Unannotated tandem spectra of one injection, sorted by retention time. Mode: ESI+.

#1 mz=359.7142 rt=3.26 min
| m/z | rel. int. |
|---|---|
| 89.0585 | 100 |
| 133.0848 | 91 |
| 144.0778 | 18 |
| 155.0985 | 20 |
| 166.0893 | 30 |
| 177.1120 | 28 |
| 188.1044 | 20 |
| 210.1150 | 15 |
| 232.1298 | 12 |
| 351.2021 | 20 |

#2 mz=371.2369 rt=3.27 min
| m/z | rel. int. |
|---|---|
| 80.0538 | 10 |
| 89.0588 | 100 |
| 102.0676 | 12 |
| 124.0802 | 11 |
| 133.0851 | 85 |
| 155.0992 | 25 |
| 177.1115 | 54 |
| 199.1258 | 20 |
| 221.1388 | 20 |
| 362.2224 | 15 |

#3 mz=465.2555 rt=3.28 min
| m/z | rel. int. |
|---|---|
| 156.0480 | 61 |
| 173.0729 | 42 |
| 187.1229 | 36 |
| 201.0677 | 42 |
| 215.1175 | 62 |
| 243.1116 | 20 |
| 260.1371 | 44 |
| 302.1629 | 30 |
| 319.1867 | 51 |
| 465.2561 | 100 |

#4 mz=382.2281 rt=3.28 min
| m/z | rel. int. |
|---|---|
| 89.0589 | 100 |
| 133.0851 | 78 |
| 144.0767 | 31 |
| 166.0893 | 57 |
| 177.1117 | 39 |
| 188.1038 | 39 |
| 210.1151 | 30 |
| 232.1293 | 25 |
| 373.2126 | 45 |
| 373.7166 | 24 |

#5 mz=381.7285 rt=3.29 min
| m/z | rel. int. |
|---|---|
| 89.0587 | 100 |
| 133.0855 | 96 |
| 144.0768 | 29 |
| 166.0900 | 46 |
| 177.1118 | 51 |
| 188.1032 | 42 |
| 210.1173 | 26 |
| 362.2226 | 22 |
| 362.7260 | 25 |
| 373.2141 | 50 |

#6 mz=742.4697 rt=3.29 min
| m/z | rel. int. |
|---|---|
| 87.0433 | 4 |
| 89.0587 | 27 |
| 133.0853 | 30 |
| 134.0889 | 2 |
| 175.0956 | 3 |
| 177.1117 | 11 |
| 723.4372 | 21 |
| 724.4377 | 6 |
| 740.4642 | 100 |
| 742.4695 | 10 |

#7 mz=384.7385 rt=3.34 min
| m/z | rel. int. |
|---|---|
| 80.0539 | 16 |
| 89.0587 | 100 |
| 102.0671 | 21 |
| 124.0805 | 24 |
| 133.0858 | 80 |
| 146.0936 | 6 |
| 155.0987 | 25 |
| 177.1118 | 49 |
| 199.1249 | 9 |
| 221.1390 | 12 |

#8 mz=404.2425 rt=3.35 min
| m/z | rel. int. |
|---|---|
| 89.0586 | 100 |
| 133.0850 | 78 |
| 144.0773 | 43 |
| 166.0896 | 50 |
| 177.1111 | 38 |
| 188.1030 | 65 |
| 210.1170 | 40 |
| 384.7385 | 22 |
| 395.2286 | 58 |
| 395.7294 | 23 |

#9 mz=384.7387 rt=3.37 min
| m/z | rel. int. |
|---|---|
| 80.0541 | 14 |
| 87.0432 | 12 |
| 89.0585 | 100 |
| 102.0668 | 22 |
| 124.0804 | 12 |
| 133.0852 | 92 |
| 146.0928 | 13 |
| 155.0991 | 19 |
| 177.1111 | 46 |
| 199.1242 | 10 |

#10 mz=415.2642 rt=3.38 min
| m/z | rel. int. |
|---|---|
| 80.0538 | 10 |
| 89.0585 | 100 |
| 133.0849 | 82 |
| 155.0987 | 21 |
| 177.1116 | 67 |
| 199.1244 | 20 |
| 221.1382 | 35 |
| 243.1520 | 12 |
| 265.1643 | 12 |
| 406.2519 | 16 |

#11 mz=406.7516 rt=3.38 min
| m/z | rel. int. |
|---|---|
| 87.0430 | 10 |
| 89.0588 | 100 |
| 102.0662 | 13 |
| 124.0799 | 18 |
| 133.0852 | 95 |
| 146.0929 | 14 |
| 155.1004 | 28 |
| 177.1115 | 56 |
| 199.1250 | 10 |
| 221.1391 | 18 |

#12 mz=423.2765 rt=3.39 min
| m/z | rel. int. |
|---|---|
| 89.0587 | 100 |
| 133.0852 | 80 |
| 177.1120 | 62 |
| 199.1249 | 24 |
| 221.1383 | 41 |
| 243.1522 | 19 |
| 406.2495 | 74 |
| 406.7522 | 31 |
| 414.7622 | 31 |
| 417.2399 | 23 |

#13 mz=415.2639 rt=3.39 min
| m/z | rel. int. |
|---|---|
| 89.0589 | 100 |
| 102.0674 | 9 |
| 124.0800 | 10 |
| 133.0852 | 97 |
| 155.0993 | 21 |
| 166.0901 | 10 |
| 177.1119 | 51 |
| 199.1261 | 18 |
| 221.1383 | 26 |
| 406.2493 | 11 |

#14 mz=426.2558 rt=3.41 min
| m/z | rel. int. |
|---|---|
| 89.0587 | 100 |
| 133.0852 | 70 |
| 144.0766 | 14 |
| 166.0904 | 34 |
| 177.1117 | 34 |
| 188.1044 | 31 |
| 210.1158 | 27 |
| 232.1301 | 20 |
| 406.7512 | 15 |
| 417.2403 | 40 |

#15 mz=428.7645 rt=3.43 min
| m/z | rel. int. |
|---|---|
| 80.0540 | 13 |
| 87.0427 | 12 |
| 89.0588 | 82 |
| 102.0668 | 15 |
| 124.0802 | 13 |
| 133.0849 | 100 |
| 155.0986 | 26 |
| 177.1112 | 55 |
| 199.1266 | 17 |
| 221.1386 | 18 |

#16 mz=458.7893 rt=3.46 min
| m/z | rel. int. |
|---|---|
| 89.0590 | 88 |
| 133.0852 | 100 |
| 155.0995 | 20 |
| 166.0909 | 10 |
| 177.1114 | 73 |
| 199.1265 | 26 |
| 221.1393 | 44 |
| 243.1538 | 14 |
| 450.2766 | 13 |
| 457.2345 | 22 |

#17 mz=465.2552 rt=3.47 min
| m/z | rel. int. |
|---|---|
| 89.0588 | 55 |
| 133.0851 | 43 |
| 156.0469 | 47 |
| 173.0741 | 41 |
| 187.1223 | 26 |
| 201.0692 | 44 |
| 215.1172 | 71 |
| 260.1397 | 42 |
| 319.1868 | 46 |
| 465.2555 | 100 |

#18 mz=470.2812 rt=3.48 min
| m/z | rel. int. |
|---|---|
| 89.0588 | 98 |
| 133.0850 | 100 |
| 177.1114 | 44 |
| 188.1027 | 28 |
| 210.1158 | 25 |
| 221.1386 | 34 |
| 232.1299 | 25 |
| 459.2921 | 19 |
| 461.2675 | 57 |
| 461.7711 | 29 |

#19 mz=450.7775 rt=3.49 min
| m/z | rel. int. |
|---|---|
| 80.0536 | 15 |
| 87.0420 | 11 |
| 89.0591 | 92 |
| 102.0676 | 13 |
| 124.0805 | 12 |
| 133.0853 | 100 |
| 155.0993 | 33 |
| 177.1118 | 56 |
| 199.1240 | 23 |
| 221.1377 | 16 |

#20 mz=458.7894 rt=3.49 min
| m/z | rel. int. |
|---|---|
| 89.0589 | 94 |
| 133.0850 | 100 |
| 155.0995 | 20 |
| 166.0906 | 10 |
| 177.1119 | 71 |
| 199.1256 | 23 |
| 221.1393 | 35 |
| 243.1509 | 19 |
| 265.1646 | 13 |
| 450.2747 | 14 |

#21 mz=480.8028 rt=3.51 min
| m/z | rel. int. |
|---|---|
| 89.0586 | 90 |
| 133.0852 | 100 |
| 155.0983 | 19 |
| 177.1113 | 65 |
| 199.1260 | 27 |
| 221.1378 | 32 |
| 243.1518 | 14 |
| 265.1634 | 11 |
| 472.2924 | 11 |
| 479.2477 | 16 |

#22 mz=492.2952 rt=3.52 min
| m/z | rel. int. |
|---|---|
| 89.0584 | 100 |
| 133.0848 | 90 |
| 166.0901 | 23 |
| 177.1112 | 53 |
| 188.1031 | 23 |
| 221.1373 | 27 |
| 472.7913 | 22 |
| 481.3039 | 26 |
| 483.2786 | 53 |
| 483.7814 | 30 |

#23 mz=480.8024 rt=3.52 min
| m/z | rel. int. |
|---|---|
| 89.0587 | 92 |
| 133.0852 | 100 |
| 155.0994 | 15 |
| 177.1116 | 73 |
| 188.1024 | 12 |
| 199.1255 | 28 |
| 221.1388 | 45 |
| 243.1529 | 16 |
| 265.1654 | 15 |
| 472.2890 | 16 |

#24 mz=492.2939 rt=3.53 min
| m/z | rel. int. |
|---|---|
| 89.0587 | 94 |
| 133.0853 | 100 |
| 166.0901 | 24 |
| 177.1120 | 57 |
| 188.1028 | 20 |
| 221.1400 | 24 |
| 480.8018 | 25 |
| 481.3052 | 23 |
| 483.2799 | 53 |
| 483.7803 | 23 |

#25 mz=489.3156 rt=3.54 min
| m/z | rel. int. |
|---|---|
| 89.0585 | 100 |
| 133.0851 | 93 |
| 177.1129 | 48 |
| 188.1024 | 21 |
| 221.1393 | 30 |
| 472.2911 | 30 |
| 480.8032 | 37 |
| 481.3037 | 24 |
| 483.2760 | 21 |
| 483.7825 | 22 |

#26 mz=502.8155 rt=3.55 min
| m/z | rel. int. |
|---|---|
| 89.0586 | 88 |
| 133.0851 | 100 |
| 155.0989 | 11 |
| 177.1119 | 68 |
| 199.1255 | 21 |
| 221.1384 | 44 |
| 243.1523 | 19 |
| 265.1637 | 11 |
| 494.3045 | 14 |
| 501.2545 | 11 |

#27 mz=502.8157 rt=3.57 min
| m/z | rel. int. |
|---|---|
| 89.0585 | 80 |
| 133.0852 | 100 |
| 155.0978 | 14 |
| 166.0896 | 12 |
| 177.1117 | 65 |
| 199.1252 | 23 |
| 221.1389 | 36 |
| 243.1523 | 15 |
| 265.1639 | 12 |
| 494.3033 | 14 |

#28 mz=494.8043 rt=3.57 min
| m/z | rel. int. |
|---|---|
| 87.0429 | 13 |
| 89.0587 | 80 |
| 102.0664 | 16 |
| 124.0807 | 19 |
| 133.0855 | 100 |
| 146.0935 | 11 |
| 155.0982 | 24 |
| 177.1115 | 55 |
| 199.1269 | 24 |
| 221.1394 | 26 |

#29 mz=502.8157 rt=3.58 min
| m/z | rel. int. |
|---|---|
| 87.0429 | 15 |
| 89.0584 | 100 |
| 133.0854 | 98 |
| 155.0989 | 16 |
| 166.0887 | 14 |
| 177.1110 | 75 |
| 199.1242 | 21 |
| 221.1385 | 42 |
| 243.1522 | 11 |
| 494.3021 | 11 |

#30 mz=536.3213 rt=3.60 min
| m/z | rel. int. |
|---|---|
| 89.0590 | 83 |
| 133.0850 | 100 |
| 177.1109 | 45 |
| 188.1036 | 20 |
| 221.1393 | 20 |
| 524.8301 | 43 |
| 525.3337 | 20 |
| 527.3049 | 56 |
| 527.8082 | 29 |
| 536.3177 | 24 |

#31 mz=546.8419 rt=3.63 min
| m/z | rel. int. |
|---|---|
| 89.0586 | 89 |
| 133.0851 | 100 |
| 177.1112 | 60 |
| 188.1026 | 17 |
| 199.1243 | 16 |
| 221.1384 | 37 |
| 243.1523 | 23 |
| 265.1641 | 18 |
| 538.3306 | 10 |
| 546.8403 | 19 |

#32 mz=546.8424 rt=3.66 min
| m/z | rel. int. |
|---|---|
| 87.0422 | 12 |
| 89.0588 | 100 |
| 133.0847 | 75 |
| 155.1002 | 20 |
| 166.0905 | 14 |
| 177.1117 | 66 |
| 199.1269 | 18 |
| 221.1387 | 39 |
| 243.1539 | 15 |
| 265.1648 | 20 |

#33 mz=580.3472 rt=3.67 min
| m/z | rel. int. |
|---|---|
| 89.0588 | 78 |
| 133.0857 | 100 |
| 177.1119 | 52 |
| 221.1389 | 21 |
| 568.8539 | 46 |
| 569.3574 | 24 |
| 571.3326 | 29 |
| 571.8347 | 20 |
| 577.3684 | 38 |
| 580.3482 | 36 |

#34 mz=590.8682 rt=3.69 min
| m/z | rel. int. |
|---|---|
| 89.0588 | 69 |
| 131.0680 | 11 |
| 133.0852 | 100 |
| 177.1119 | 43 |
| 221.1372 | 19 |
| 243.1500 | 13 |
| 265.1644 | 11 |
| 582.3596 | 10 |
| 589.3160 | 13 |
| 590.8695 | 11 |

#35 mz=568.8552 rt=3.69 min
| m/z | rel. int. |
|---|---|
| 87.0421 | 16 |
| 89.0588 | 98 |
| 133.0851 | 100 |
| 166.0883 | 15 |
| 177.1114 | 51 |
| 221.1383 | 33 |
| 243.1521 | 19 |
| 265.1668 | 18 |
| 295.6942 | 14 |
| 567.3002 | 15 |

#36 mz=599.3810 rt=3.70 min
| m/z | rel. int. |
|---|---|
| 89.0587 | 66 |
| 133.0851 | 93 |
| 177.1114 | 46 |
| 221.1382 | 23 |
| 590.8679 | 100 |
| 591.3723 | 64 |
| 591.8732 | 21 |
| 593.3443 | 52 |
| 593.8458 | 26 |
| 599.3825 | 91 |

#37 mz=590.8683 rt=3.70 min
| m/z | rel. int. |
|---|---|
| 89.0589 | 89 |
| 133.0851 | 100 |
| 144.0773 | 10 |
| 177.1114 | 38 |
| 199.1255 | 15 |
| 221.1385 | 36 |
| 243.1509 | 20 |
| 265.1643 | 15 |
| 582.3539 | 13 |
| 590.8690 | 28 |

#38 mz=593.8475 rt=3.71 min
| m/z | rel. int. |
|---|---|
| 89.0587 | 100 |
| 117.0915 | 12 |
| 133.0849 | 93 |
| 155.1003 | 12 |
| 177.1118 | 65 |
| 199.1251 | 13 |
| 221.1399 | 31 |
| 243.1546 | 19 |
| 265.1654 | 14 |
| 590.8610 | 12 |

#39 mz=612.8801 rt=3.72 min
| m/z | rel. int. |
|---|---|
| 89.0586 | 82 |
| 133.0851 | 100 |
| 177.1112 | 49 |
| 199.1232 | 12 |
| 221.1386 | 38 |
| 243.1505 | 11 |
| 265.1657 | 14 |
| 604.3602 | 12 |
| 611.3237 | 18 |
| 612.8842 | 16 |

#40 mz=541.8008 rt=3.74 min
| m/z | rel. int. |
|---|---|
| 89.0581 | 60 |
| 133.0854 | 93 |
| 145.0481 | 100 |
| 177.1110 | 49 |
| 188.1030 | 18 |
| 199.1230 | 25 |
| 221.1404 | 31 |
| 232.1296 | 22 |
| 483.2808 | 23 |
| 541.8071 | 27 |

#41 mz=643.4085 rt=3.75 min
| m/z | rel. int. |
|---|---|
| 89.0584 | 51 |
| 133.0849 | 74 |
| 144.0757 | 10 |
| 177.1122 | 36 |
| 221.1388 | 11 |
| 634.8964 | 98 |
| 635.3940 | 41 |
| 635.8967 | 16 |
| 637.3737 | 31 |
| 643.4094 | 100 |

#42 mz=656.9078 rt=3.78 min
| m/z | rel. int. |
|---|---|
| 87.0431 | 14 |
| 89.0594 | 72 |
| 133.0852 | 100 |
| 177.1127 | 38 |
| 221.1361 | 17 |
| 232.1289 | 14 |
| 243.1543 | 31 |
| 296.1882 | 10 |
| 317.7053 | 10 |
| 656.9124 | 17 |

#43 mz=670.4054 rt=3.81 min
| m/z | rel. int. |
|---|---|
| 89.0582 | 73 |
| 133.0839 | 100 |
| 177.1120 | 69 |
| 199.1232 | 19 |
| 221.1390 | 29 |
| 243.1519 | 23 |
| 659.3831 | 22 |
| 659.8820 | 14 |
| 667.8954 | 65 |
| 668.3948 | 40 |

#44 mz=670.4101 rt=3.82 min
| m/z | rel. int. |
|---|---|
| 87.0402 | 31 |
| 89.0592 | 100 |
| 131.0693 | 33 |
| 133.0853 | 84 |
| 177.1136 | 100 |
| 221.1390 | 57 |
| 243.1542 | 31 |
| 265.1626 | 37 |
| 667.8998 | 62 |
| 668.4008 | 83 |

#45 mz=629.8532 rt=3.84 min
| m/z | rel. int. |
|---|---|
| 89.0592 | 39 |
| 133.0838 | 42 |
| 134.0913 | 20 |
| 145.0491 | 81 |
| 177.1109 | 29 |
| 221.1369 | 18 |
| 568.8530 | 19 |
| 627.3757 | 42 |
| 627.8847 | 44 |
| 629.8568 | 100 |

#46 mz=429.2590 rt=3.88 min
| m/z | rel. int. |
|---|---|
| 101.0580 | 6 |
| 133.0855 | 5 |
| 133.1008 | 4 |
| 163.1121 | 4 |
| 168.0981 | 6 |
| 173.0775 | 6 |
| 215.1186 | 4 |
| 275.1954 | 6 |
| 411.2968 | 6 |
| 429.2613 | 100 |

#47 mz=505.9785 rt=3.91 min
| m/z | rel. int. |
|---|---|
| 80.0538 | 18 |
| 89.0588 | 84 |
| 102.0677 | 35 |
| 124.0798 | 30 |
| 133.0869 | 100 |
| 155.1009 | 26 |
| 168.1051 | 21 |
| 177.1106 | 43 |
| 199.1258 | 27 |
| 221.1368 | 20 |

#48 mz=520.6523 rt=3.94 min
| m/z | rel. int. |
|---|---|
| 80.0534 | 18 |
| 89.0583 | 51 |
| 102.0668 | 16 |
| 124.0797 | 16 |
| 133.0840 | 100 |
| 146.0945 | 19 |
| 155.1004 | 26 |
| 177.1125 | 86 |
| 199.1239 | 33 |
| 221.1349 | 16 |

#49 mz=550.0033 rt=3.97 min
| m/z | rel. int. |
|---|---|
| 87.0441 | 17 |
| 89.0584 | 78 |
| 102.0674 | 36 |
| 124.0795 | 20 |
| 133.0869 | 100 |
| 155.0989 | 39 |
| 166.0911 | 21 |
| 177.1100 | 23 |
| 199.1244 | 28 |
| 547.3564 | 36 |

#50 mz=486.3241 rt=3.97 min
| m/z | rel. int. |
|---|---|
| 89.0626 | 4 |
| 121.0978 | 3 |
| 145.0461 | 3 |
| 150.0662 | 2 |
| 153.0134 | 4 |
| 162.0660 | 3 |
| 177.1080 | 3 |
| 468.3134 | 4 |
| 484.3065 | 5 |
| 486.3208 | 100 |

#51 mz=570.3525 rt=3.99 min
| m/z | rel. int. |
|---|---|
| 80.0538 | 18 |
| 89.0585 | 90 |
| 133.0836 | 100 |
| 166.0916 | 17 |
| 177.1114 | 53 |
| 188.1033 | 17 |
| 199.1232 | 28 |
| 221.1402 | 32 |
| 295.6942 | 16 |
| 527.1994 | 22 |

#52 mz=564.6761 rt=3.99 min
| m/z | rel. int. |
|---|---|
| 80.0530 | 18 |
| 87.0415 | 19 |
| 89.0575 | 71 |
| 102.0675 | 29 |
| 124.0805 | 16 |
| 133.0852 | 100 |
| 146.0942 | 29 |
| 177.1120 | 61 |
| 199.1263 | 24 |
| 221.1420 | 21 |

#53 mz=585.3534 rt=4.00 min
| m/z | rel. int. |
|---|---|
| 89.0586 | 55 |
| 115.0745 | 21 |
| 124.0811 | 25 |
| 133.0843 | 100 |
| 177.1126 | 64 |
| 188.1024 | 32 |
| 215.1275 | 45 |
| 221.1349 | 26 |
| 265.1601 | 24 |
| 577.6765 | 24 |

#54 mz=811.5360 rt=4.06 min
| m/z | rel. int. |
|---|---|
| 213.1635 | 9 |
| 307.2412 | 10 |
| 353.2483 | 35 |
| 354.2490 | 10 |
| 371.2555 | 22 |
| 387.2504 | 9 |
| 389.2689 | 38 |
| 405.2640 | 9 |
| 407.2784 | 100 |
| 408.2813 | 27 |

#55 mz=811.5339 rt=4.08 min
| m/z | rel. int. |
|---|---|
| 307.2436 | 11 |
| 325.2502 | 13 |
| 353.2458 | 24 |
| 369.2404 | 11 |
| 371.2616 | 17 |
| 387.2515 | 16 |
| 389.2665 | 30 |
| 405.2594 | 39 |
| 407.2787 | 100 |
| 408.2809 | 23 |

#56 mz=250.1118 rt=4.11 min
| m/z | rel. int. |
|---|---|
| 120.0832 | 4 |
| 134.0401 | 6 |
| 140.0185 | 5 |
| 152.0694 | 4 |
| 167.0218 | 4 |
| 182.0493 | 100 |
| 183.0488 | 12 |
| 184.0431 | 7 |
| 194.0477 | 7 |
| 250.1131 | 98 |

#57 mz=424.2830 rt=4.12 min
| m/z | rel. int. |
|---|---|
| 144.0782 | 4 |
| 308.2031 | 4 |
| 323.2352 | 4 |
| 353.2416 | 4 |
| 370.2447 | 4 |
| 371.2552 | 4 |
| 387.2502 | 7 |
| 389.2780 | 3 |
| 406.2722 | 11 |
| 424.2854 | 100 |

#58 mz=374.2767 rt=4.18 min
| m/z | rel. int. |
|---|---|
| 145.1004 | 7 |
| 159.1185 | 5 |
| 207.1368 | 4 |
| 213.1634 | 8 |
| 247.1696 | 4 |
| 261.1822 | 4 |
| 337.2514 | 6 |
| 355.2630 | 100 |
| 356.2668 | 30 |
| 374.2781 | 8 |

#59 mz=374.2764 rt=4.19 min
| m/z | rel. int. |
|---|---|
| 119.0860 | 5 |
| 159.1178 | 6 |
| 171.1173 | 4 |
| 199.1487 | 5 |
| 213.1625 | 7 |
| 337.2523 | 8 |
| 355.2627 | 100 |
| 356.2668 | 25 |
| 357.2682 | 5 |
| 374.2769 | 10 |

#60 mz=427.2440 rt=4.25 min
| m/z | rel. int. |
|---|---|
| 147.1140 | 10 |
| 355.2622 | 20 |
| 365.1574 | 8 |
| 373.2763 | 13 |
| 374.2793 | 8 |
| 390.2281 | 8 |
| 424.2811 | 11 |
| 425.1803 | 69 |
| 425.2920 | 10 |
| 427.2470 | 100 |

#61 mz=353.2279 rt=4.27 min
| m/z | rel. int. |
|---|---|
| 129.0666 | 5 |
| 189.1334 | 4 |
| 315.2071 | 4 |
| 322.1830 | 4 |
| 323.1339 | 4 |
| 326.0265 | 4 |
| 351.1677 | 6 |
| 351.2182 | 10 |
| 351.2708 | 4 |
| 353.2317 | 100 |

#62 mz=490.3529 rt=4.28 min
| m/z | rel. int. |
|---|---|
| 161.1339 | 6 |
| 273.2209 | 13 |
| 371.2636 | 4 |
| 383.2928 | 4 |
| 412.3182 | 8 |
| 430.3325 | 30 |
| 431.3401 | 6 |
| 472.3437 | 4 |
| 488.3375 | 60 |
| 490.3546 | 100 |

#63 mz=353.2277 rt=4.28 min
| m/z | rel. int. |
|---|---|
| 96.8730 | 5 |
| 133.1021 | 5 |
| 135.1170 | 6 |
| 159.1141 | 4 |
| 210.1531 | 5 |
| 259.1702 | 5 |
| 312.2625 | 6 |
| 340.1894 | 5 |
| 351.2265 | 10 |
| 353.2312 | 100 |

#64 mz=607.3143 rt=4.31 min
| m/z | rel. int. |
|---|---|
| 148.0768 | 36 |
| 166.0860 | 100 |
| 167.0878 | 16 |
| 273.1594 | 24 |
| 291.1698 | 92 |
| 299.1375 | 16 |
| 480.2066 | 24 |
| 481.2195 | 14 |
| 587.2871 | 27 |
| 607.3163 | 74 |

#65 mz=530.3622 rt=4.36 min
| m/z | rel. int. |
|---|---|
| 122.0991 | 9 |
| 146.0987 | 7 |
| 156.0734 | 24 |
| 494.3450 | 15 |
| 512.3466 | 16 |
| 513.3740 | 11 |
| 527.3054 | 8 |
| 528.3328 | 15 |
| 528.3654 | 12 |
| 530.3605 | 100 |

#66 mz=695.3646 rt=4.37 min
| m/z | rel. int. |
|---|---|
| 252.1223 | 14 |
| 280.1176 | 100 |
| 281.1219 | 14 |
| 343.1627 | 7 |
| 377.2088 | 8 |
| 387.1947 | 5 |
| 405.2010 | 40 |
| 406.2070 | 6 |
| 552.2736 | 4 |
| 677.3471 | 5 |

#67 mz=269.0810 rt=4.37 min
| m/z | rel. int. |
|---|---|
| 184.0719 | 4 |
| 197.0607 | 11 |
| 198.0770 | 3 |
| 209.1953 | 3 |
| 213.0921 | 8 |
| 214.0924 | 5 |
| 226.0650 | 9 |
| 245.1312 | 3 |
| 254.0593 | 6 |
| 269.0818 | 100 |

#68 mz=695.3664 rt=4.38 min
| m/z | rel. int. |
|---|---|
| 208.0970 | 7 |
| 252.1224 | 13 |
| 280.1186 | 100 |
| 281.1203 | 15 |
| 301.1530 | 5 |
| 343.1676 | 10 |
| 377.2100 | 6 |
| 405.2029 | 32 |
| 406.2050 | 6 |
| 427.1906 | 5 |

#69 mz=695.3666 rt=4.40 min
| m/z | rel. int. |
|---|---|
| 208.0966 | 6 |
| 252.1220 | 16 |
| 280.1171 | 100 |
| 281.1202 | 15 |
| 343.1649 | 13 |
| 377.2092 | 5 |
| 405.2012 | 35 |
| 406.2055 | 7 |
| 427.1878 | 7 |
| 695.3635 | 9 |

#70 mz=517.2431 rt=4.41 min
| m/z | rel. int. |
|---|---|
| 129.1007 | 29 |
| 185.0976 | 25 |
| 199.1478 | 23 |
| 220.1249 | 24 |
| 262.1321 | 23 |
| 351.1985 | 30 |
| 421.1985 | 53 |
| 439.2159 | 49 |
| 499.2297 | 23 |
| 517.2372 | 100 |

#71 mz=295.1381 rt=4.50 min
| m/z | rel. int. |
|---|---|
| 107.0480 | 42 |
| 115.0052 | 8 |
| 121.0636 | 58 |
| 122.0686 | 16 |
| 133.0642 | 11 |
| 147.0793 | 42 |
| 149.0587 | 100 |
| 150.0596 | 7 |
| 235.1303 | 19 |
| 284.1033 | 7 |

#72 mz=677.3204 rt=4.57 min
| m/z | rel. int. |
|---|---|
| 192.1004 | 35 |
| 301.1532 | 85 |
| 302.1634 | 21 |
| 313.1573 | 26 |
| 315.1670 | 29 |
| 327.1696 | 26 |
| 328.1736 | 22 |
| 387.1512 | 48 |
| 480.2444 | 25 |
| 677.3201 | 100 |

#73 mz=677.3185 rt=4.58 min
| m/z | rel. int. |
|---|---|
| 192.1017 | 38 |
| 301.1561 | 100 |
| 302.1401 | 18 |
| 315.1702 | 18 |
| 317.1944 | 28 |
| 328.1776 | 16 |
| 387.1512 | 31 |
| 389.1753 | 21 |
| 534.2267 | 20 |
| 677.3188 | 85 |

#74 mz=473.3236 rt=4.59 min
| m/z | rel. int. |
|---|---|
| 172.0732 | 5 |
| 197.0641 | 4 |
| 262.1308 | 6 |
| 266.1413 | 5 |
| 294.1338 | 6 |
| 459.2828 | 4 |
| 470.3029 | 6 |
| 471.2300 | 5 |
| 471.3112 | 14 |
| 473.3235 | 100 |

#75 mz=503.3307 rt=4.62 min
| m/z | rel. int. |
|---|---|
| 81.0667 | 78 |
| 117.0665 | 61 |
| 124.0717 | 74 |
| 159.1191 | 100 |
| 235.1316 | 56 |
| 255.1093 | 55 |
| 388.2902 | 68 |
| 485.3419 | 85 |
| 487.3462 | 55 |
| 500.2613 | 68 |

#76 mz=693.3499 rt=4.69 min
| m/z | rel. int. |
|---|---|
| 162.0923 | 9 |
| 233.0699 | 10 |
| 280.1149 | 66 |
| 281.1226 | 14 |
| 331.1607 | 16 |
| 359.2178 | 25 |
| 403.1850 | 100 |
| 404.1872 | 26 |
| 465.2194 | 12 |
| 679.4164 | 10 |

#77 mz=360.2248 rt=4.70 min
| m/z | rel. int. |
|---|---|
| 144.0496 | 6 |
| 165.0871 | 6 |
| 191.1156 | 6 |
| 221.1520 | 10 |
| 225.1466 | 11 |
| 269.1298 | 7 |
| 297.1976 | 7 |
| 313.2040 | 6 |
| 341.2147 | 7 |
| 360.2231 | 100 |

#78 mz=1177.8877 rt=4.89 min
| m/z | rel. int. |
|---|---|
| 339.2682 | 5 |
| 357.2787 | 100 |
| 358.2825 | 24 |
| 359.2841 | 4 |
| 375.2899 | 15 |
| 749.5719 | 6 |
| 767.5826 | 8 |
| 768.5875 | 4 |
| 785.5959 | 9 |
| 786.5972 | 5 |

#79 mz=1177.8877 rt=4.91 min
| m/z | rel. int. |
|---|---|
| 339.2673 | 4 |
| 357.2793 | 100 |
| 358.2827 | 25 |
| 375.2905 | 13 |
| 376.2931 | 4 |
| 749.5724 | 6 |
| 767.5815 | 7 |
| 768.5864 | 4 |
| 785.5972 | 8 |
| 786.5956 | 5 |

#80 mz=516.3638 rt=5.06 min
| m/z | rel. int. |
|---|---|
| 89.0591 | 4 |
| 133.0852 | 4 |
| 171.1379 | 100 |
| 172.1410 | 12 |
| 177.1109 | 2 |
| 497.3323 | 21 |
| 498.3346 | 4 |
| 514.3586 | 24 |

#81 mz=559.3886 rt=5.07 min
| m/z | rel. int. |
|---|---|
| 89.0587 | 4 |
| 133.0850 | 6 |
| 171.1378 | 100 |
| 172.1411 | 12 |
| 177.1113 | 3 |
| 541.3586 | 29 |
| 542.3626 | 8 |
| 559.3868 | 19 |

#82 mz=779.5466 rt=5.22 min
| m/z | rel. int. |
|---|---|
| 145.1009 | 4 |
| 309.2579 | 25 |
| 310.2612 | 6 |
| 337.2533 | 8 |
| 355.2633 | 31 |
| 356.2666 | 8 |
| 373.2733 | 42 |
| 374.2773 | 10 |
| 391.2843 | 100 |
| 392.2875 | 23 |

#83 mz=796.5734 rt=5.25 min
| m/z | rel. int. |
|---|---|
| 325.2527 | 23 |
| 371.2584 | 57 |
| 372.2612 | 17 |
| 373.2733 | 15 |
| 389.2689 | 39 |
| 391.2841 | 26 |
| 406.2951 | 54 |
| 411.2505 | 100 |
| 412.2543 | 19 |
| 413.2653 | 17 |

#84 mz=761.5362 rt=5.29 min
| m/z | rel. int. |
|---|---|
| 325.2542 | 30 |
| 353.2451 | 18 |
| 355.2624 | 14 |
| 371.2569 | 99 |
| 372.2625 | 33 |
| 373.2715 | 31 |
| 389.2680 | 100 |
| 390.2769 | 17 |
| 413.3047 | 17 |
| 445.2255 | 21 |

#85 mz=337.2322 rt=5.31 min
| m/z | rel. int. |
|---|---|
| 81.0673 | 3 |
| 107.0882 | 3 |
| 147.0406 | 6 |
| 192.1360 | 3 |
| 193.1004 | 6 |
| 251.2453 | 6 |
| 277.1430 | 5 |
| 335.1636 | 14 |
| 335.2263 | 7 |
| 337.2341 | 100 |

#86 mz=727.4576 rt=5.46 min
| m/z | rel. int. |
|---|---|
| 335.2192 | 4 |
| 357.2791 | 15 |
| 358.2772 | 5 |
| 359.2876 | 4 |
| 411.3251 | 3 |
| 415.2833 | 100 |
| 416.2853 | 33 |
| 417.2866 | 3 |
| 433.2913 | 24 |
| 434.2946 | 5 |

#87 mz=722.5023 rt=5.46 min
| m/z | rel. int. |
|---|---|
| 147.1173 | 4 |
| 175.1454 | 5 |
| 221.1596 | 4 |
| 247.1678 | 4 |
| 357.2790 | 100 |
| 358.2847 | 24 |
| 375.2932 | 9 |
| 410.3260 | 38 |
| 411.3281 | 7 |
| 415.2832 | 19 |

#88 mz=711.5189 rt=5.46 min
| m/z | rel. int. |
|---|---|
| 149.1315 | 5 |
| 215.1807 | 4 |
| 249.1818 | 4 |
| 316.2819 | 5 |
| 319.2259 | 4 |
| 339.2695 | 4 |
| 357.2791 | 100 |
| 358.2826 | 40 |
| 359.2845 | 7 |
| 375.2884 | 17 |

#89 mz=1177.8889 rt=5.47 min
| m/z | rel. int. |
|---|---|
| 339.2684 | 5 |
| 357.2791 | 100 |
| 358.2827 | 26 |
| 359.2848 | 4 |
| 375.2900 | 13 |
| 376.2929 | 3 |
| 785.5938 | 43 |
| 786.5977 | 22 |
| 787.5997 | 6 |

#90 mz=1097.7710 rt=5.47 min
| m/z | rel. int. |
|---|---|
| 195.1382 | 3 |
| 221.1541 | 2 |
| 339.2677 | 5 |
| 357.2790 | 100 |
| 358.2826 | 25 |
| 359.2838 | 4 |
| 375.2899 | 8 |
| 785.5939 | 30 |
| 786.5966 | 14 |
| 787.5971 | 4 |

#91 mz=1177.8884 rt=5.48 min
| m/z | rel. int. |
|---|---|
| 215.1799 | 2 |
| 339.2684 | 6 |
| 357.2792 | 100 |
| 358.2827 | 25 |
| 359.2843 | 3 |
| 375.2896 | 13 |
| 376.2929 | 4 |
| 785.5939 | 41 |
| 786.5972 | 21 |
| 787.5998 | 6 |

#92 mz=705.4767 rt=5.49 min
| m/z | rel. int. |
|---|---|
| 215.1799 | 4 |
| 247.1687 | 4 |
| 337.2530 | 4 |
| 339.2679 | 7 |
| 355.2626 | 12 |
| 357.2786 | 100 |
| 358.2825 | 27 |
| 359.2838 | 4 |
| 373.2756 | 10 |
| 375.2893 | 9 |

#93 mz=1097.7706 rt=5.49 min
| m/z | rel. int. |
|---|---|
| 215.1796 | 3 |
| 339.2678 | 6 |
| 357.2790 | 100 |
| 358.2819 | 25 |
| 359.2867 | 3 |
| 375.2893 | 10 |
| 376.2930 | 3 |
| 785.5931 | 41 |
| 786.5991 | 22 |
| 787.5992 | 5 |

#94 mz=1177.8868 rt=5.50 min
| m/z | rel. int. |
|---|---|
| 339.2684 | 5 |
| 357.2791 | 100 |
| 358.2822 | 27 |
| 373.2731 | 3 |
| 375.2888 | 15 |
| 376.2919 | 4 |
| 783.5777 | 5 |
| 785.5936 | 42 |
| 786.5972 | 22 |
| 787.6011 | 6 |

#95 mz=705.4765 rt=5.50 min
| m/z | rel. int. |
|---|---|
| 337.2516 | 8 |
| 339.2693 | 6 |
| 355.2635 | 26 |
| 356.2655 | 5 |
| 357.2792 | 100 |
| 358.2818 | 27 |
| 359.2839 | 5 |
| 373.2743 | 24 |
| 374.2779 | 4 |
| 375.2883 | 7 |

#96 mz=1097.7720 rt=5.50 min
| m/z | rel. int. |
|---|---|
| 243.2099 | 3 |
| 321.2582 | 3 |
| 339.2675 | 6 |
| 357.2790 | 100 |
| 358.2816 | 24 |
| 375.2885 | 10 |
| 376.2936 | 3 |
| 785.5920 | 44 |
| 786.5977 | 26 |
| 787.5989 | 6 |

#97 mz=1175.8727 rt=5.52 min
| m/z | rel. int. |
|---|---|
| 339.2684 | 5 |
| 355.2630 | 5 |
| 357.2793 | 100 |
| 358.2819 | 22 |
| 375.2896 | 14 |
| 783.5769 | 8 |
| 784.5798 | 5 |
| 785.5933 | 39 |
| 786.5979 | 20 |
| 787.5980 | 6 |

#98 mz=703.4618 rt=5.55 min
| m/z | rel. int. |
|---|---|
| 195.1375 | 7 |
| 337.2530 | 15 |
| 339.2694 | 7 |
| 355.2626 | 47 |
| 356.2655 | 11 |
| 357.2787 | 100 |
| 358.2830 | 19 |
| 373.2723 | 38 |
| 374.2785 | 9 |
| 375.2889 | 7 |

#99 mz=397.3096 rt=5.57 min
| m/z | rel. int. |
|---|---|
| 133.1035 | 9 |
| 145.1015 | 9 |
| 159.1181 | 11 |
| 161.1335 | 10 |
| 171.1374 | 7 |
| 174.1382 | 7 |
| 213.1669 | 11 |
| 357.2845 | 8 |
| 395.3168 | 12 |
| 397.3127 | 100 |

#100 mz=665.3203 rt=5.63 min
| m/z | rel. int. |
|---|---|
| 159.1140 | 15 |
| 335.1614 | 23 |
| 349.1804 | 18 |
| 367.1909 | 17 |
| 605.3131 | 15 |
| 662.3815 | 20 |
| 663.2729 | 16 |
| 663.3765 | 16 |
| 663.4360 | 15 |
| 665.3170 | 100 |

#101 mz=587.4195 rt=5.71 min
| m/z | rel. int. |
|---|---|
| 89.0588 | 5 |
| 133.0853 | 4 |
| 199.1695 | 100 |
| 200.1725 | 11 |
| 569.3890 | 14 |
| 570.3941 | 5 |
| 587.4185 | 12 |

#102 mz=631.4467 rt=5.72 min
| m/z | rel. int. |
|---|---|
| 89.0590 | 5 |
| 133.0850 | 6 |
| 177.1115 | 3 |
| 199.1691 | 100 |
| 200.1726 | 13 |
| 613.4158 | 12 |
| 614.4222 | 5 |
| 631.4443 | 16 |

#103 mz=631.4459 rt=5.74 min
| m/z | rel. int. |
|---|---|
| 89.0587 | 5 |
| 133.0854 | 5 |
| 199.1694 | 100 |
| 200.1727 | 13 |
| 613.4167 | 12 |
| 614.4224 | 3 |
| 631.4465 | 19 |

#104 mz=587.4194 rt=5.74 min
| m/z | rel. int. |
|---|---|
| 89.0589 | 4 |
| 133.0854 | 6 |
| 177.1117 | 2 |
| 199.1694 | 100 |
| 200.1729 | 13 |
| 569.3906 | 16 |
| 570.3929 | 4 |
| 587.4204 | 13 |

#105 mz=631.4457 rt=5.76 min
| m/z | rel. int. |
|---|---|
| 89.0583 | 6 |
| 133.0860 | 5 |
| 199.1693 | 100 |
| 200.1725 | 11 |
| 613.4161 | 14 |
| 614.4232 | 4 |
| 631.4462 | 17 |

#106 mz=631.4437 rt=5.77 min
| m/z | rel. int. |
|---|---|
| 89.0590 | 8 |
| 133.0842 | 6 |
| 199.1691 | 100 |
| 200.1726 | 11 |
| 201.1737 | 2 |
| 613.4171 | 11 |
| 614.4177 | 3 |
| 631.4435 | 14 |

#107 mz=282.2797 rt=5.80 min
| m/z | rel. int. |
|---|---|
| 84.0820 | 6 |
| 86.0568 | 6 |
| 96.0824 | 6 |
| 97.0991 | 6 |
| 119.0895 | 6 |
| 161.0611 | 6 |
| 205.0953 | 9 |
| 250.7552 | 7 |
| 253.2680 | 6 |
| 282.2761 | 100 |

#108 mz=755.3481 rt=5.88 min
| m/z | rel. int. |
|---|---|
| 147.1158 | 11 |
| 159.1152 | 13 |
| 453.2533 | 13 |
| 455.2413 | 11 |
| 693.3458 | 23 |
| 695.3218 | 28 |
| 752.3779 | 12 |
| 753.3684 | 100 |
| 753.4915 | 10 |
| 755.3517 | 98 |

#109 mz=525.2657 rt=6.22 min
| m/z | rel. int. |
|---|---|
| 89.0587 | 8 |
| 133.0845 | 10 |
| 177.1110 | 6 |
| 199.1691 | 33 |
| 200.1721 | 5 |
| 203.1787 | 6 |
| 221.1359 | 3 |
| 465.2464 | 4 |
| 523.2876 | 14 |
| 525.2667 | 100 |

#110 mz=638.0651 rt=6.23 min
| m/z | rel. int. |
|---|---|
| 85.1004 | 28 |
| 89.0587 | 71 |
| 133.0848 | 100 |
| 177.1111 | 52 |
| 221.1394 | 24 |
| 247.2062 | 24 |
| 291.2318 | 25 |
| 636.0726 | 51 |
| 636.4047 | 43 |
| 638.0590 | 32 |

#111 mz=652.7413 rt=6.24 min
| m/z | rel. int. |
|---|---|
| 89.0579 | 100 |
| 133.0845 | 75 |
| 177.1115 | 67 |
| 221.1391 | 28 |
| 247.2052 | 35 |
| 291.2328 | 33 |
| 645.0681 | 25 |
| 650.7456 | 76 |
| 651.0835 | 64 |
| 652.7316 | 54 |

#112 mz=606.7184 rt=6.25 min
| m/z | rel. int. |
|---|---|
| 85.0992 | 23 |
| 87.0427 | 19 |
| 89.0582 | 93 |
| 121.0627 | 26 |
| 133.0848 | 100 |
| 177.1122 | 50 |
| 221.1381 | 28 |
| 247.2036 | 32 |
| 291.2304 | 28 |
| 606.7221 | 28 |

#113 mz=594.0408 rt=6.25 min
| m/z | rel. int. |
|---|---|
| 85.0994 | 32 |
| 89.0583 | 91 |
| 133.0848 | 100 |
| 177.1114 | 51 |
| 221.1375 | 31 |
| 247.2050 | 24 |
| 291.2310 | 26 |
| 586.3685 | 23 |
| 592.0454 | 36 |
| 592.3746 | 22 |

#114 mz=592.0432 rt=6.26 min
| m/z | rel. int. |
|---|---|
| 85.0999 | 26 |
| 89.0581 | 88 |
| 121.0630 | 32 |
| 133.0849 | 100 |
| 177.1107 | 62 |
| 221.1366 | 28 |
| 247.2048 | 30 |
| 291.2328 | 28 |
| 586.6996 | 22 |
| 592.0454 | 24 |

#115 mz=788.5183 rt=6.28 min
| m/z | rel. int. |
|---|---|
| 87.0429 | 9 |
| 89.0587 | 31 |
| 121.0634 | 8 |
| 133.0849 | 43 |
| 177.1114 | 18 |
| 247.2047 | 22 |
| 291.2308 | 16 |
| 780.0083 | 14 |
| 780.5055 | 15 |
| 788.5183 | 100 |

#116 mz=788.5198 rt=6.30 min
| m/z | rel. int. |
|---|---|
| 89.0591 | 22 |
| 133.0845 | 36 |
| 177.1109 | 15 |
| 227.2005 | 100 |
| 228.2034 | 15 |
| 247.2068 | 14 |
| 291.2309 | 9 |
| 773.5250 | 6 |
| 780.0013 | 7 |
| 788.5194 | 62 |

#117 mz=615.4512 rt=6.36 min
| m/z | rel. int. |
|---|---|
| 89.0588 | 4 |
| 133.0854 | 5 |
| 177.1121 | 2 |
| 227.2009 | 100 |
| 228.2041 | 14 |
| 597.4222 | 14 |
| 598.4249 | 5 |
| 615.4509 | 16 |

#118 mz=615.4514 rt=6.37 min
| m/z | rel. int. |
|---|---|
| 89.0589 | 4 |
| 133.0855 | 5 |
| 177.1120 | 3 |
| 227.2008 | 100 |
| 228.2043 | 14 |
| 597.4213 | 18 |
| 598.4255 | 6 |
| 615.4517 | 18 |

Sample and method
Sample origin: Homo sapiens
Acquired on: maXis
Preparation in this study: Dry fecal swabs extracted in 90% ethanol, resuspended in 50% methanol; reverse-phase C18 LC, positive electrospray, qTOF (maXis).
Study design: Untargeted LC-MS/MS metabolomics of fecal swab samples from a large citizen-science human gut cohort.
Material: feces
Extract: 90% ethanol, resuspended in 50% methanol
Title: AmericanGut3K dataset
